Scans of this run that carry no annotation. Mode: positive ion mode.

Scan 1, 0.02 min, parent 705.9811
Ion m/z = 84.960 582.019 602.028 622.032 644.011 645.008 646.010 685.982 705.984
I = 5 6 26 10 100 6 5 8 39

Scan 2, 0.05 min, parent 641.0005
Ion m/z = 366.880 393.970 602.020 603.029
I = 17 17 100 19

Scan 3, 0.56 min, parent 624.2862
Ion m/z = 120.081 143.070 166.086 477.990 540.006 558.017 622.029
I = 9 3 12 4 11 3 100

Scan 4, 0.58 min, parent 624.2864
Ion m/z = 120.081 143.070 166.086 477.989 540.006 558.017 622.029
I = 9 3 12 4 11 4 100

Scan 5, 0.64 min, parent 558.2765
Ion m/z = 97.029 113.060 127.038 130.087 143.070 196.098 226.108 240.076 244.117 253.066 262.128 263.133 264.132 280.140 320.170 330.106 463.176 540.265 541.268 555.225 556.227 558.278
I = 5 5 5 5 9 13 6 8 28 3 100 15 3 3 10 5 5 16 5 36 11 4

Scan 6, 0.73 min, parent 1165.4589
Ion m/z = 97.029 113.059 117.054 127.039 143.070 144.072 145.050 155.069 163.060 173.081 185.082 203.092 204.096 221.102 222.105 325.111 383.155 384.157 643.241
I = 5 4 3 3 83 7 8 3 7 4 13 66 6 100 9 10 21 5 4

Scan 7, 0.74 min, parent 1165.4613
Ion m/z = 97.029 113.060 127.037 143.070 144.074 145.050 163.059 173.080 185.081 203.092 204.096 221.102 222.105 223.106 279.142 325.113 383.155 384.159 441.199 643.243
I = 8 8 4 95 7 8 12 6 12 70 6 100 15 3 5 14 20 4 4 5

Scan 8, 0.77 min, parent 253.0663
Ion m/z = 91.054 94.064 101.018 107.050 115.054 119.002 120.081 137.070 147.020 154.087 160.041 165.049 166.084 168.046 185.077 191.079 195.111 207.112 209.077 209.164 235.111 253.065
I = 6 5 6 13 5 4 10 4 6 5 4 7 7 4 4 5 4 4 5 12 8 100

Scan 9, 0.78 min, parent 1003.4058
Ion m/z = 85.029 97.029 113.060 117.056 127.040 143.070 144.073 145.050 155.070 163.058 173.081 185.080 203.091 204.094 221.102 222.104 279.144 325.111 383.155 441.194 643.245
I = 5 11 15 4 11 100 7 13 9 8 7 31 88 6 81 10 11 5 14 3 6

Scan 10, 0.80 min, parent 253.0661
Ion m/z = 95.056 101.018 107.047 118.069 121.024 125.071 133.083 134.060 136.080 140.104 148.077 149.021 161.048 165.049 177.107 185.081 191.086 192.103 195.112 208.096 209.165 253.066
I = 6 7 13 5 5 7 6 6 5 5 9 6 5 11 8 6 5 10 16 5 13 100

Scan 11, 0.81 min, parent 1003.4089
Ion m/z = 85.028 97.028 113.060 117.056 127.039 143.070 144.074 145.049 155.071 163.060 173.081 185.081 186.082 203.091 204.094 221.102 222.103 279.141 325.109 383.155 481.188
I = 4 12 9 3 6 100 7 10 6 9 8 24 3 81 6 76 8 6 6 6 4

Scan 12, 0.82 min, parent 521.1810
Ion m/z = 139.034 148.039 175.030 181.048 190.048 220.059 231.069 240.074 249.079 253.064 259.049 301.089 312.093 319.070 321.102 322.104 330.107 337.084 411.137 431.653 481.121 521.181
I = 13 9 14 10 15 37 11 38 19 17 26 34 17 39 100 10 26 15 19 9 10 36

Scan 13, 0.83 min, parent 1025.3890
Ion m/z = 143.071 262.129 321.102 481.190 521.181 522.193 602.203 643.253 863.347 1022.879 1023.386 1025.388
I = 2 2 2 4 2 1 1 2 2 1 2 100

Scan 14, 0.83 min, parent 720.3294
Ion m/z = 97.029 113.060 127.039 143.068 145.052 196.096 203.091 216.122 226.110 234.131 244.117 245.122 262.129 263.134 280.141 377.084 424.182 482.223 483.232 702.314 703.315 720.324
I = 11 4 5 11 3 6 6 8 4 5 16 4 100 14 4 3 20 8 4 18 3 11

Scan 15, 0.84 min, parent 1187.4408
Ion m/z = 143.070 221.100 357.055 481.193 555.241 602.216 643.241 805.299 863.323 1025.379 1187.443
I = 4 2 2 6 2 3 6 2 3 5 100

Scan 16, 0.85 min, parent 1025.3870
Ion m/z = 144.072 185.080 431.150 481.187 521.183 602.203 602.708 622.016 643.239 644.253 863.336 864.341 1022.878 1025.387
I = 1 1 1 1 2 4 1 1 2 1 2 1 1 100

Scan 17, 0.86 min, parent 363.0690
Ion m/z = 86.099 110.070 114.090 122.063 133.067 142.937 151.037 188.064 195.060 232.115 234.038 243.120 260.101 262.107 271.160 280.167 283.113 301.152 304.095 361.176 363.069
I = 3 4 2 3 3 15 3 3 8 3 3 29 4 2 3 3 14 4 7 3 100

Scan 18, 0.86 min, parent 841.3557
Ion m/z = 85.028 97.029 98.033 109.028 113.059 117.055 127.038 127.076 143.070 144.075 145.049 155.070 163.060 167.069 185.080 186.084 203.092 204.095 221.101 279.143 602.219 643.242
I = 6 21 4 5 22 4 7 5 100 8 6 15 4 4 57 5 69 12 37 10 3 6

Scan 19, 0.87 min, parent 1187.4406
Ion m/z = 262.129 481.190 555.233 602.718 643.237 863.336 864.352 1025.387 1026.395 1187.440
I = 2 3 3 2 2 3 2 2 2 100

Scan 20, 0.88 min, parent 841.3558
Ion m/z = 85.029 97.028 109.028 113.060 114.064 127.039 139.075 143.071 144.074 145.051 155.070 163.060 167.070 185.080 203.092 204.095 221.101 222.104 243.124 279.143 539.167
I = 4 19 3 22 3 8 3 100 9 14 19 5 5 47 82 6 33 5 3 7 4

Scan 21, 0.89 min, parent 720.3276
Ion m/z = 97.029 141.053 143.070 144.070 185.079 196.097 203.091 208.100 216.123 244.117 245.121 262.128 263.131 264.135 280.143 406.167 424.180 425.184 482.216 702.318 703.318 720.330
I = 4 4 17 4 5 9 4 4 3 14 3 100 11 4 10 4 26 5 5 14 4 12

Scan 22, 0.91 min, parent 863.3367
Ion m/z = 143.069 145.048 221.101 440.151 440.654 441.161 463.178 480.144 481.187 522.185 602.210 602.705 643.242 863.337
I = 1 1 2 2 1 2 3 1 3 2 1 2 2 100

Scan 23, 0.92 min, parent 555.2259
Ion m/z = 85.029 97.029 113.059 136.061 143.069 196.096 226.107 244.117 262.129 263.131 280.139 463.179 540.266 555.225
I = 4 6 4 3 10 6 4 18 100 6 4 3 9 29

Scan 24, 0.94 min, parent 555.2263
Ion m/z = 97.029 113.060 127.039 130.085 136.061 143.069 196.097 216.122 226.106 244.119 262.128 263.132 280.140 540.263 555.225
I = 4 4 4 6 5 9 7 6 4 17 100 8 4 8 35

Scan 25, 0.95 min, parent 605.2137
Ion m/z = 97.028 143.068 185.081 211.056 220.059 240.074 249.082 292.083 301.087 312.096 319.073 321.103 411.134 421.109 421.169 481.122 492.158 512.179 602.204 602.708 603.209 605.217
I = 19 17 8 12 15 14 13 11 20 11 17 100 42 8 15 9 10 12 49 32 15 23

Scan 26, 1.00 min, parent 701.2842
Ion m/z = 101.059 243.085 405.146 480.131 481.190 602.020 602.209 644.011 701.283
I = 5 6 5 5 19 5 5 32 100

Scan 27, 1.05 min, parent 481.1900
Ion m/z = 261.097 301.127 463.177 479.165 481.188
I = 11 21 9 10 100

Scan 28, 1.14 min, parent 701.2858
Ion m/z = 321.100 405.129 431.152 481.118 481.191 602.022 603.214 644.011 701.287
I = 4 5 3 4 16 7 5 22 100

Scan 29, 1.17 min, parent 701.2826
Ion m/z = 249.060 321.104 440.158 481.190 482.186 602.023 622.032 644.005 701.283
I = 5 4 5 12 6 4 4 18 100

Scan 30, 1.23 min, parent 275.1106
Ion m/z = 70.067 81.069 231.086 232.088 258.077 258.119 259.113 275.110
I = 3 4 18 3 4 3 17 100

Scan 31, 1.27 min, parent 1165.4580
Ion m/z = 85.030 97.030 143.071 144.075 145.050 155.074 163.059 173.081 185.082 203.092 204.096 221.102 222.105 325.114 383.154 384.154 441.191 644.013
I = 4 7 100 19 14 3 10 8 7 49 6 94 9 11 26 5 3 4

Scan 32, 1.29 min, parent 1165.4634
Ion m/z = 85.027 97.028 127.038 143.070 144.075 145.049 163.059 173.082 185.080 186.082 203.092 204.095 221.102 222.104 279.145 325.114 383.153 384.154 441.197
I = 4 11 5 85 9 8 7 12 21 4 50 9 100 11 3 11 21 4 6

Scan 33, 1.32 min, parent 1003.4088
Ion m/z = 97.028 101.060 113.060 127.039 143.070 144.072 145.050 155.071 161.081 163.058 167.071 173.082 185.082 203.093 204.094 221.103 222.108 261.137 279.141 280.146 325.113 383.157
I = 12 5 7 5 100 8 6 4 6 6 4 5 18 69 10 53 4 4 11 4 9 11

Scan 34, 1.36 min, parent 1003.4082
Ion m/z = 85.029 97.029 113.060 117.055 127.039 143.070 144.075 145.047 155.071 161.080 163.061 173.082 185.080 203.092 204.097 221.101 222.107 243.123 279.145 325.115 383.151 441.198
I = 4 13 7 3 5 100 7 11 4 7 6 6 24 71 7 52 7 5 14 8 12 9

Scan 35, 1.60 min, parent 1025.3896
Ion m/z = 143.071 701.286 702.282 712.240 1022.914 1025.390
I = 2 5 4 3 2 100

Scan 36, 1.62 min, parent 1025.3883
Ion m/z = 701.290 1025.389
I = 2 100

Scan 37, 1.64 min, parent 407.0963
Ion m/z = 140.069 142.938 151.037 191.081 196.062 221.077 222.004 239.086 240.020 265.106 283.112 287.109 287.148 288.148 303.135 307.136 325.119 327.137 389.139 405.128 407.095
I = 3 8 2 1 1 1 2 3 1 2 2 1 18 3 2 2 2 5 2 2 100

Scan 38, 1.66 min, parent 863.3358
Ion m/z = 203.093 405.137 521.180 521.681 593.602 625.233 643.261 701.276 863.335
I = 7 3 6 3 3 3 3 3 100

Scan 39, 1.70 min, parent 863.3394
Ion m/z = 143.069 221.112 241.104 243.084 440.161 521.177 521.678 622.012 701.289 755.249 863.337
I = 6 3 3 4 4 7 9 3 4 3 100

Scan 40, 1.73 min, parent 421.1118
Ion m/z = 140.067 239.089 327.142 341.116 419.124 421.112
I = 3 4 5 11 3 100

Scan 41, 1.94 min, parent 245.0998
Ion m/z = 107.050 129.069 130.066 156.081 170.059 184.077 190.999 245.099
I = 16 3 4 14 5 3 4 100

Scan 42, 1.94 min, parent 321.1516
Ion m/z = 107.048 130.089 136.077 152.072 156.910 164.070 203.037 276.968 301.116 303.142 304.143 305.147 319.143 321.152
I = 7 5 7 4 4 16 3 4 4 100 10 3 6 25

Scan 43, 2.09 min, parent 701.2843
Ion m/z = 143.070 185.082 203.091 221.100 243.084 359.125 463.174 488.125 585.193 602.023 644.010 645.021 683.285 701.286
I = 9 2 5 2 6 3 2 2 2 2 15 2 3 100

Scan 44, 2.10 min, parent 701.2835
Ion m/z = 97.029 127.041 143.069 163.060 203.089 350.121 365.104 602.016 641.261 644.010 683.265 701.284
I = 4 2 8 2 3 2 2 8 3 16 3 100

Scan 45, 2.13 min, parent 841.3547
Ion m/z = 85.029 97.028 101.059 113.060 127.037 127.076 143.070 144.077 145.051 155.069 161.080 167.070 179.091 185.081 203.092 221.101 223.094 243.129 261.139 279.143 622.032 644.002
I = 6 14 5 9 7 8 100 10 6 7 11 5 10 36 43 18 37 7 7 10 5 5

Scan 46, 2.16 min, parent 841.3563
Ion m/z = 85.028 97.029 111.042 127.038 127.076 143.071 144.073 161.080 163.058 167.069 179.091 185.080 203.092 204.095 221.102 223.094 243.124 261.132 279.144 622.031 644.008 702.288
I = 8 7 5 6 4 100 14 16 6 10 11 41 38 7 27 26 5 17 8 7 9 5

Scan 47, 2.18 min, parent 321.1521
Ion m/z = 128.065 140.068 188.073 261.032 303.141 304.143 319.138 321.152
I = 3 6 3 3 100 12 16 23

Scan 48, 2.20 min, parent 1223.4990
Ion m/z = 97.029 113.060 117.057 143.071 144.073 145.052 155.069 163.060 185.079 203.092 204.096 221.102 222.107 279.143 325.111 383.154 441.192 701.288
I = 9 8 5 100 8 12 16 5 27 67 11 68 10 19 6 11 10 10

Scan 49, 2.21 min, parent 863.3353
Ion m/z = 143.072 203.091 221.105 239.119 463.185 622.028 863.336
I = 3 3 5 3 3 4 100

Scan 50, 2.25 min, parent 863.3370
Ion m/z = 163.060 239.128 550.206 644.019 701.289 863.338
I = 3 4 2 3 3 100

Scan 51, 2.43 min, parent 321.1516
Ion m/z = 171.100 172.103 303.142 304.149 321.154
I = 100 11 59 6 13

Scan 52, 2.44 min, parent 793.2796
Ion m/z = 171.098 292.076 321.103 644.011 729.935 793.276
I = 100 5 14 6 6 11

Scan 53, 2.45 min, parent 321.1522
Ion m/z = 171.099 172.102 303.142 304.148 319.136 321.153
I = 100 7 41 6 4 14

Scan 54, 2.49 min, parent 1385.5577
Ion m/z = 85.029 97.029 113.060 143.071 144.072 145.052 173.081 185.081 203.090 204.094 221.103 222.109 279.142 325.114 383.154 384.164 441.196 603.236
I = 7 5 6 89 6 15 11 8 45 10 100 6 9 13 24 10 19 7

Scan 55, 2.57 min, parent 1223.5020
Ion m/z = 97.029 111.046 113.062 117.054 127.038 143.070 145.051 155.071 167.071 173.080 185.080 203.092 204.094 221.102 222.107 279.144 325.109 383.155 384.157 441.197 442.207 863.337
I = 8 7 7 5 5 100 4 6 5 7 22 75 3 90 15 30 4 22 4 7 4 4

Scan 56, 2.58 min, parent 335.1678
Ion m/z = 200.112 275.112 333.118 335.167
I = 5 6 32 100

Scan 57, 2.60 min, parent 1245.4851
Ion m/z = 644.993 713.266 1245.483
I = 4 4 100

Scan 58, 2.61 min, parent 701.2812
Ion m/z = 97.027 113.060 140.067 143.069 144.074 145.049 179.054 185.083 203.093 243.085 288.065 350.126 365.108 585.203 625.228 634.238 644.008 701.284
I = 7 6 11 13 5 6 5 6 9 16 5 5 10 8 7 5 31 100

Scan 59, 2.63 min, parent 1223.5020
Ion m/z = 97.028 117.053 127.039 143.070 144.073 145.051 155.069 163.059 185.081 203.091 204.093 221.102 222.105 243.123 279.144 280.147 325.114 383.155 384.155 441.199 863.353
I = 18 6 9 100 9 5 5 7 22 72 7 89 9 4 24 7 7 24 6 14 5

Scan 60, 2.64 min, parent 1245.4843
Ion m/z = 863.334 1245.486
I = 3 100

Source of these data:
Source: Homo sapiens
Mass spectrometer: maXis
Preparation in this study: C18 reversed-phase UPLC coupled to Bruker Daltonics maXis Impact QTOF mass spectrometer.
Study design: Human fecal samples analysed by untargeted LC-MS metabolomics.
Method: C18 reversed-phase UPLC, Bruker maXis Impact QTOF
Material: feces
Data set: ONR - Human- QTOF
Tags: human, fecal
Accession: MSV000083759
